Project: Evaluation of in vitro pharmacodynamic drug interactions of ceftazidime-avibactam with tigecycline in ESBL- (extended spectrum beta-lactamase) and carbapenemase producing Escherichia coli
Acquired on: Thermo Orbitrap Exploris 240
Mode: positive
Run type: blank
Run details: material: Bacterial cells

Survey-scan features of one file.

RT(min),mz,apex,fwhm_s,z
19.25,132.0653,2.4e5,37,-
19.25,316.2226,1.6e4,14,-
19.25,116.1068,1.4e4,28,-
19.25,260.1261,1.4e4,18,-
19.27,332.3178,2.7e4,24,-
19.27,174.1275,1.6e4,28,-
19.27,393.3386,1.4e4,15,-
19.27,721.2070,1.4e4,10,-
19.27,571.4599,1.4e4,10,-
19.27,513.4183,1.3e4,41,-
19.27,520.3320,1.3e4,47,-
19.27,156.1210,1.2e4,10,-
19.28,181.0969,5.0e4,39,-
19.28,739.8856,1.9e4,12,-
19.28,453.3975,1.4e4,7,-
19.30,740.5546,1.7e4,7,-
19.30,158.0922,1.6e4,99,-
19.31,116.0722,6.1e4,7,-
19.31,228.4186,2.5e4,5,-
19.31,701.5251,1.8e4,23,-
19.31,778.5152,1.4e4,15,-
19.33,102.1276,4.2e5,21,-
19.33,195.1126,6.9e4,9,-
19.33,193.0969,1.6e4,31,-
19.33,856.3031,1.5e4,16,-
19.33,269.1858,1.3e4,13,-
19.33,160.0966,1.3e4,9,-
19.34,176.0816,1.5e4,22,-
19.34,420.3316,1.4e4,34,-
19.34,759.2324,1.3e4,8,-
19.36,74.0599,2.0e5,14,-
19.36,259.1649,1.4e4,16,-
19.38,252.1341,1.7e4,28,-
19.38,339.3446,1.5e4,24,-
19.38,124.0787,1.4e4,6,-
19.38,575.4898,1.3e4,7,-
19.39,116.0732,3.1e4,14,-
19.39,332.3437,2.9e4,24,-
19.39,111.0201,1.3e4,14,-
19.41,701.1905,1.6e4,11,-
19.41,169.0606,1.3e4,49,-
19.42,387.1926,1.7e4,29,-
19.42,272.2581,1.3e4,7,-
19.44,139.0499,1.5e4,32,-
19.44,875.3162,1.2e4,6,-
19.45,106.0497,1.6e5,40,-
19.45,137.0455,1.4e4,18,-
19.47,682.1784,1.4e4,8,-
19.47,198.1316,1.3e4,17,-
19.47,255.1337,1.3e4,11,-
19.48,778.5798,1.4e4,7,-
19.48,188.1279,1.4e4,12,-
19.48,200.1643,1.3e4,14,-
19.50,84.0806,1.2e5,5,-
19.50,665.4592,1.4e4,20,-
19.50,256.1763,1.3e4,20,-
19.51,74.0599,1.9e5,4,-
19.51,195.1125,7.1e4,6,-
19.53,212.1643,1.5e4,34,-
19.53,575.4902,1.4e4,14,-
19.53,817.9434,1.4e4,11,-
19.53,198.1598,1.3e4,30,-
19.53,227.1752,1.2e4,9,-
19.54,76.0391,1.5e5,6,-
19.54,141.0657,1.5e4,78,-
19.54,109.0758,1.5e4,9,-
19.56,123.1028,1.3e4,14,-
19.56,182.1285,1.2e4,48,-
19.58,332.3180,2.7e4,20,-
19.58,153.0657,2.0e4,59,-
19.58,779.2484,1.9e4,14,-
19.58,148.0603,1.3e4,15,-
19.59,156.0719,1.8e4,47,-
19.59,112.0504,1.4e4,19,-
19.59,89.0708,1.3e4,18,-
19.59,160.0967,1.3e4,15,-
19.59,169.0606,1.3e4,16,-
19.61,228.2320,1.3e4,6,-
19.62,117.0674,1.7e4,14,-
19.64,132.1381,1.4e4,31,-
19.64,269.1858,1.3e4,7,-
19.65,132.1037,3.6e4,6,-
19.65,225.1595,1.6e4,36,-
19.65,628.4982,1.4e4,48,-
19.67,184.1078,1.5e4,15,-
19.70,84.0442,9.8e4,72,-
19.70,778.5805,1.7e4,14,-
19.70,213.0868,1.4e4,10,-
19.70,318.1810,1.3e4,10,-
19.73,132.0653,2.3e5,13,-
19.73,76.0391,1.6e5,11,-
19.73,836.9563,2.2e4,14,-
19.73,64.0156,1.5e4,34,-
19.73,720.5379,1.4e4,18,-
19.75,111.0201,1.7e4,11,-
19.75,273.1807,1.4e4,14,-
19.76,106.0497,1.6e5,17,-
19.76,208.1079,1.5e4,18,-
19.76,272.2583,1.3e4,24,-
19.76,643.4836,1.2e4,12,-
19.78,130.0496,3.5e5,10,-
19.78,332.3177,3.1e4,19,-
19.78,228.4184,2.2e4,9,-
19.78,875.6498,1.4e4,7,-
19.78,662.8308,1.3e4,6,-
19.79,84.0442,9.8e4,8,-
19.81,289.1543,1.6e4,47,-
19.82,101.0595,1.8e4,27,-
19.82,188.1279,1.5e4,14,-
19.84,817.6092,1.8e4,7,-
19.84,137.0456,1.5e4,17,-
19.84,304.3109,1.4e4,6,-
19.85,308.1601,1.3e4,9,-
19.85,557.4445,1.2e4,31,-
19.88,247.1074,1.5e4,22,-
19.92,130.0497,3.3e5,3,-
